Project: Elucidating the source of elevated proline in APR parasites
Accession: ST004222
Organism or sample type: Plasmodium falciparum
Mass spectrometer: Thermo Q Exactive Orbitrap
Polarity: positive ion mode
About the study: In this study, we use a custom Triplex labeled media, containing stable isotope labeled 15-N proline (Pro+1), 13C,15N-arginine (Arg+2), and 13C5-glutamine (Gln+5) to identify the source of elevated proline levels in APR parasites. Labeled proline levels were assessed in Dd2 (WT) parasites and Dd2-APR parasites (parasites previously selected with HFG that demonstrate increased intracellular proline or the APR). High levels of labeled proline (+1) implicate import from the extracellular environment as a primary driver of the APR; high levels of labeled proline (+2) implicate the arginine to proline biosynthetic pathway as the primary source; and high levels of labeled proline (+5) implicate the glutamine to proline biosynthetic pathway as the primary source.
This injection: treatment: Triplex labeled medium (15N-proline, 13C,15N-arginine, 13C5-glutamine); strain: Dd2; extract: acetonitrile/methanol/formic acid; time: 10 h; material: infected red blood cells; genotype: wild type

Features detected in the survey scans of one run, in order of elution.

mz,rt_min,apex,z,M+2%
214.100,10.59,1.3e5,-,-
214.055,10.59,1.3e5,-,-
142.948,10.60,5.4e5,-,-
234.182,10.60,1.4e5,-,-
142.948,10.62,5.5e5,-,-
72.081,10.63,3.8e5,-,-
214.079,10.63,1.3e5,-,-
77.038,10.64,4.3e5,-,-
171.149,10.65,6.3e5,-,-
214.101,10.65,1.2e5,-,-
72.081,10.66,5.8e5,-,-
146.159,10.66,2.8e5,-,-
146.184,10.66,2.7e5,-,-
100.086,10.66,1.2e5,-,-
142.004,10.67,1.3e5,-,-
84.081,10.67,1.2e5,-,-
77.038,10.67,4.2e5,-,-
142.948,10.68,4.9e5,-,-
214.057,10.68,1.3e5,-,-
100.065,10.68,1.3e5,-,-
147.171,10.68,1.6e5,-,-
142.004,10.69,1.4e5,-,-
145.310,10.70,1.1e5,-,-
75.092,10.71,1.9e5,-,-
214.100,10.71,1.6e5,-,-
100.102,10.71,1.5e5,-,-
215.089,10.72,1.2e5,-,-
77.038,10.72,3.9e5,-,-
214.124,10.72,1.2e5,-,-
146.210,10.73,3.8e5,1,-
146.147,10.73,3.4e5,-,-
146.173,10.73,1.3e5,-,-
160.181,10.74,3.0e5,-,-
148.166,10.74,2.3e5,-,-
130.136,10.74,2.9e5,1,-
146.148,10.74,2.6e5,-,-
130.142,10.75,6.8e5,-,-
168.147,10.75,2.1e5,-,-
214.101,10.75,1.6e5,-,-
146.146,10.76,3.4e5,1,-
146.159,10.76,2.9e5,-,-
214.007,10.76,1.7e5,-,-
214.056,10.76,1.3e5,-,-
77.038,10.76,4.5e5,-,-
146.186,10.76,2.6e5,-,-
146.184,10.77,3.3e5,-,-
142.004,10.78,1.6e5,-,-
84.081,10.78,1.5e5,-,-
147.171,10.78,1.4e5,-,-
142.948,10.80,5.0e5,-,-
146.120,10.80,3.9e5,-,-
146.159,10.80,3.0e5,-,-
142.004,10.80,1.3e5,-,-
148.172,10.80,1.2e5,-,-
146.159,10.81,2.4e5,-,-
214.100,10.81,1.4e5,-,-
146.118,10.81,3.7e5,-,-
198.177,10.82,1.2e5,-,-
146.146,10.82,2.9e5,-,-
146.173,10.82,1.9e5,-,-
146.185,10.83,2.7e5,-,-
130.136,10.84,2.7e5,-,-
146.182,10.84,1.9e5,-,-
214.101,10.85,1.5e5,-,-
214.123,10.85,1.4e5,1,-
72.081,10.85,5.1e5,-,-
142.004,10.85,1.4e5,-,-
214.009,10.86,1.8e5,-,-
146.159,10.87,2.3e5,-,-
146.147,10.87,2.3e5,-,-
147.171,10.87,1.2e5,-,-
142.948,10.89,5.4e5,-,-
90.977,10.89,1.1e5,-,-
199.181,10.89,1.1e5,-,-
246.181,10.90,6.7e5,1,-
72.081,10.90,5.7e5,-,-
124.087,10.90,3.1e5,-,-
146.146,10.91,2.5e5,-,-
146.184,10.92,2.1e5,1,-
100.086,10.92,1.1e5,-,-
130.136,10.92,1.9e5,-,-
100.101,10.92,1.3e5,-,-
142.948,10.93,5.1e5,-,-
214.079,10.93,1.5e5,-,-
214.171,10.94,1.7e5,-,-
146.159,10.94,2.1e5,-,-
214.079,10.95,1.3e5,-,-
198.177,10.95,1.1e5,-,-
146.120,10.95,2.8e5,-,-
146.148,10.95,1.7e5,-,-
146.212,10.96,2.4e5,-,-
100.065,10.99,1.2e5,-,-
100.087,11.00,1.3e5,-,-
146.185,11.00,2.0e5,-,-
146.160,11.01,1.4e5,-,-
100.050,11.02,1.5e5,-,-
149.024,11.03,6.6e5,-,-
72.081,11.03,4.2e5,-,-
100.102,11.03,1.5e5,-,-
215.089,11.04,1.1e5,-,-
198.259,11.05,1.1e5,-,-
214.101,11.06,1.5e5,-,-
243.144,11.06,3.2e5,-,-
146.172,11.06,1.6e5,-,-
146.160,11.07,1.3e5,-,-
198.177,11.07,1.2e5,-,-
146.119,11.08,1.8e5,-,-
100.086,11.09,1.2e5,-,-
89.060,11.09,1.5e5,-,-
214.079,11.10,1.3e5,-,-
72.081,11.12,3.4e5,-,-
146.147,11.12,1.3e5,-,-
146.185,11.13,1.3e5,-,-
100.087,11.13,1.2e5,-,-
214.055,11.13,1.4e5,-,-
100.065,11.13,1.3e5,-,-
146.146,11.13,1.3e5,-,-
146.171,11.13,1.1e5,-,-
214.010,11.14,1.6e5,-,-
214.172,11.15,1.7e5,-,-
214.123,11.15,1.4e5,-,-
214.101,11.16,1.5e5,-,-
142.004,11.16,1.4e5,-,-
298.188,11.17,1.6e5,1,-
100.086,11.17,1.2e5,-,-
142.996,11.20,1.2e5,-,-
216.096,11.20,1.1e5,-,-
100.065,11.20,1.4e5,-,-
214.057,11.20,1.4e5,-,-
100.079,11.21,1.1e5,-,-
72.081,11.21,2.8e5,-,-
100.086,11.21,1.1e5,-,-
198.177,11.22,1.2e5,-,-
90.977,11.22,1.2e5,-,-
214.101,11.23,1.6e5,-,-
77.038,11.25,4.4e5,-,-
214.008,11.25,1.8e5,-,-
142.948,11.26,5.4e5,-,-
72.081,11.26,2.3e5,-,-
142.004,11.26,1.4e5,-,-
72.081,11.27,2.2e5,-,-
84.960,11.28,2.6e5,-,-
214.054,11.28,1.4e5,-,-
77.038,11.30,4.4e5,-,-
198.259,11.30,1.1e5,-,-
130.086,11.31,4.7e5,1,-
214.123,11.32,1.4e5,-,-
215.089,11.33,1.3e5,-,-
142.948,11.35,5.2e5,-,-
100.065,11.37,1.1e5,-,-
100.065,11.39,1.2e5,-,-
214.124,11.40,1.4e5,-,-
100.086,11.40,1.2e5,-,-
72.081,11.41,1.8e5,-,-
142.948,11.42,5.0e5,-,-
112.112,11.42,5.4e5,-,-
112.112,11.43,4.6e5,-,-
214.079,11.46,1.3e5,-,-
142.948,11.47,5.0e5,-,-
214.101,11.48,1.6e5,-,-
100.049,11.49,1.5e5,-,-
100.086,11.49,1.1e5,-,-
100.065,11.49,1.1e5,-,-
214.173,11.50,1.8e5,-,-
215.089,11.50,1.4e5,-,-
179.630,11.50,3.2e5,-,-
100.086,11.50,1.1e5,-,-
214.056,11.51,1.4e5,-,-
422.129,11.54,1.1e5,-,-
179.630,11.54,5.7e5,-,-
489.115,11.56,2.4e5,1,-
252.163,11.56,1.3e5,-,-
214.121,11.57,1.2e5,-,-
77.038,11.57,4.6e5,-,-
214.008,11.58,1.8e5,-,-
215.089,11.58,1.2e5,-,-
100.086,11.60,1.2e5,-,-
214.123,11.61,1.4e5,-,-
100.065,11.61,1.3e5,-,-
100.102,11.62,1.4e5,-,-
72.081,11.62,1.3e5,-,-
171.149,11.63,6.5e5,-,-
214.079,11.64,1.5e5,-,-
198.112,11.66,1.2e5,-,-
214.123,11.67,1.5e5,-,-
215.089,11.68,1.2e5,-,-
326.014,11.69,2.1e5,-,-
214.011,11.69,1.4e5,-,-
214.059,11.69,1.2e5,-,-
100.086,11.69,1.3e5,-,-
100.101,11.70,1.4e5,-,-
184.138,11.70,1.1e5,-,-
228.037,11.71,2.0e5,-,-
347.996,11.71,1.1e5,-,-
149.024,11.72,6.9e5,-,-
214.008,11.75,1.8e5,-,-
198.178,11.75,1.1e5,-,-
184.010,11.77,1.1e5,-,-
214.101,11.78,1.6e5,-,-
184.065,11.79,1.2e5,-,-
